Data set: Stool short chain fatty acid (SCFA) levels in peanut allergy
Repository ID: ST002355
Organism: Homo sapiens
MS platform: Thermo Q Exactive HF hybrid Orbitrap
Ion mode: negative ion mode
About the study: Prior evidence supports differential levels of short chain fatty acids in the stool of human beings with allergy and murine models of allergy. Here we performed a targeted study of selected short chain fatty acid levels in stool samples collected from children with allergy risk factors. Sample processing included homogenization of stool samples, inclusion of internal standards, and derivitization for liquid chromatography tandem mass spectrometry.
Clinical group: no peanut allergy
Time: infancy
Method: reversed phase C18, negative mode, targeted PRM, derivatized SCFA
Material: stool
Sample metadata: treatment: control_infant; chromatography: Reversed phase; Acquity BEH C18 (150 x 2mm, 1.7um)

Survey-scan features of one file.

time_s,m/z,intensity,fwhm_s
620,244.9477,4.6e3,43
620,366.1439,1.4e4,42
620,166.0502,1.4e4,13
620,235.8632,8.6e3,4
620,427.1111,5.2e3,22
620,288.9533,5.1e3,20
620,309.8703,3.9e3,4
621,323.9006,4.2e3,28
621,213.1493,9.3e3,5
621,459.1344,5.0e3,2
621,269.1396,4.7e3,5
621,455.1225,3.9e3,2
622,157.8714,5.5e3,4
622,387.1348,4.8e3,2
622,314.8509,4.5e3,17
622,236.8873,3.9e3,5
622,465.1510,1.6e4,3
622,357.1380,1.3e4,11
622,425.1643,9.3e3,3
622,295.8819,4.0e3,12
622,433.1281,1.7e4,36
622,411.1869,6.7e3,2
622,315.1604,5.4e3,3
622,261.9197,4.6e3,52
622,393.8497,4.5e3,3
622,341.1961,3.9e3,3
623,327.2179,4.2e3,3
623,161.0447,4.1e3,8
623,215.0510,1.4e4,5
623,341.1091,9.7e3,4
623,353.1431,4.5e3,7
623,455.1024,4.3e3,3
623,171.8310,5.3e3,2
624,215.0095,2.4e4,3
624,215.1649,4.9e3,5
624,210.9832,4.1e3,9
624,173.1176,1.3e4,6
624,261.1890,4.4e3,3
624,323.9006,4.1e3,4
625,458.1434,5.0e3,2
625,171.8309,5.8e3,6
625,157.8714,4.5e3,3
625,356.8880,4.2e3,14
625,379.0800,6.9e3,3
626,371.1899,6.2e3,3
627,350.8585,4.8e3,67
627,185.0813,3.9e3,7
627,196.9464,1.1e4,9
627,351.9009,4.1e3,51
627,161.9128,4.0e3,43
628,243.1601,2.3e4,4
628,299.1865,8.1e3,7
628,327.2178,6.0e3,2
628,283.9470,5.4e3,33
628,205.0866,4.6e3,7
629,334.1208,2.1e4,3
629,445.8319,4.1e3,26
629,235.9900,9.4e3,11
629,174.9965,6.4e3,29
629,432.8655,4.7e3,19
629,322.9044,4.5e3,16
629,460.0866,4.2e3,3
629,221.0816,6.3e3,6
629,159.8930,4.9e3,15
630,493.2246,5.8e3,2
630,417.9253,3.9e3,5
630,319.1552,6.9e3,3
630,157.8712,5.2e3,3
630,325.1666,4.2e3,2
630,447.1273,1.2e4,2
630,234.1580,4.3e3,50
630,166.0138,4.1e3,12
630,171.8312,5.5e3,6
630,329.0895,5.0e3,3
630,222.8989,4.3e3,28
631,385.1694,4.1e3,4
631,352.8723,4.0e3,4
631,186.9334,3.9e3,2
631,209.8334,3.8e3,9
632,253.1446,4.4e3,3
632,273.9236,4.0e3,3
632,235.8629,8.0e3,3
632,174.9144,4.9e3,7
632,359.1714,4.3e3,2
632,366.8750,3.9e3,14
633,215.0095,2.5e4,1
633,371.1901,7.0e3,4
633,393.1357,6.9e3,10
633,327.2179,4.2e3,2
633,369.1380,7.7e3,5
633,357.0935,5.8e3,4
633,373.0456,5.3e3,2
634,221.1181,8.7e3,3
634,157.8713,6.3e3,6
634,261.1890,3.9e3,2
634,289.1060,1.5e4,4
634,235.9905,1.0e4,9
634,378.1675,5.0e3,2
635,322.8933,5.1e3,39
635,171.8312,4.9e3,4
635,215.1649,4.0e3,1
635,154.9896,4.0e3,6
635,196.9464,1.2e4,12
635,235.8601,6.6e3,2
635,171.8310,4.7e3,1
635,290.8988,3.9e3,5
636,449.1232,8.5e3,4
636,371.1068,4.6e3,2
636,457.1846,4.5e3,2
636,175.8866,4.4e3,9
636,157.8715,5.1e3,5
636,343.1587,4.0e3,37
636,314.8509,4.0e3,7
636,273.9235,4.7e3,25
636,248.9187,4.4e3,8
636,187.1334,4.1e3,11
637,171.8309,5.1e3,1
637,290.1975,4.8e3,8
637,321.9428,4.2e3,6
637,337.8889,4.0e3,19
637,154.9319,3.9e3,7
637,295.8819,4.2e3,18
638,372.1758,2.2e4,4
638,449.2548,8.7e3,2
638,365.8893,4.6e3,9
638,188.9325,4.1e3,14
638,270.0886,2.4e4,3
638,453.2862,2.0e4,2
638,159.9383,4.3e3,10
638,403.2493,3.9e3,2
638,305.1186,1.5e4,3
638,419.1117,5.1e3,2
639,378.8497,4.4e3,19
639,315.0580,2.1e4,2
639,297.0473,1.8e4,3
639,351.0886,1.5e4,4
639,495.3179,1.1e4,12
639,397.2234,6.2e3,3
639,243.1601,1.6e4,3
639,325.2885,4.5e3,8
640,280.0440,7.2e3,3
640,174.9142,6.2e3,4
640,339.1814,4.3e3,3
641,235.8614,8.7e3,4
641,171.8312,6.9e3,5
641,329.2335,4.5e3,4
641,324.8823,4.2e3,34
641,449.1198,7.8e3,3
641,377.1586,4.0e3,2
642,311.1326,1.4e4,13
642,252.8836,4.3e3,19
642,150.9335,3.9e3,5
642,261.1889,2.6e4,3
642,309.1710,2.1e4,3
642,265.1810,4.3e3,3
642,171.8313,8.5e3,7
643,179.8916,4.2e3,2
643,150.9819,4.1e3,5
643,356.8879,4.0e3,5
643,165.8936,5.3e3,10
643,207.1023,1.6e4,5
644,209.8334,4.3e3,19
644,319.0800,4.2e3,4
644,322.0659,1.2e4,2
644,235.8631,7.1e3,4
644,314.1518,4.8e3,15
644,325.0817,4.8e3,7
645,152.0218,5.0e3,2
645,248.9187,4.4e3,11
645,255.1512,1.4e4,3
645,157.8713,5.4e3,7
645,417.9253,3.9e3,2
645,229.1444,1.2e4,5
645,235.9903,9.6e3,9
645,174.9965,6.1e3,9
645,397.0904,4.9e3,2
646,211.0972,1.3e4,4
646,325.2882,7.3e3,8
646,355.8619,4.4e3,12
646,364.1129,2.0e4,3
646,286.0965,1.2e4,3
646,312.8365,4.2e3,6
646,411.1605,4.3e3,3
646,166.9260,4.0e3,4
647,347.0106,4.9e3,3
647,432.8655,4.4e3,12
647,457.1662,4.3e3,3
647,313.1157,1.1e4,3
647,318.0266,9.6e3,3
647,296.1253,4.7e3,3
647,244.9477,4.5e3,11
647,315.1814,4.0e3,4
647,185.1177,5.2e3,16
647,345.2072,5.2e3,2
647,288.0937,4.9e3,2
647,287.2230,4.7e3,3
647,334.8807,4.4e3,3
647,154.9896,4.2e3,18
648,284.9248,4.1e3,12
648,171.8310,6.3e3,2
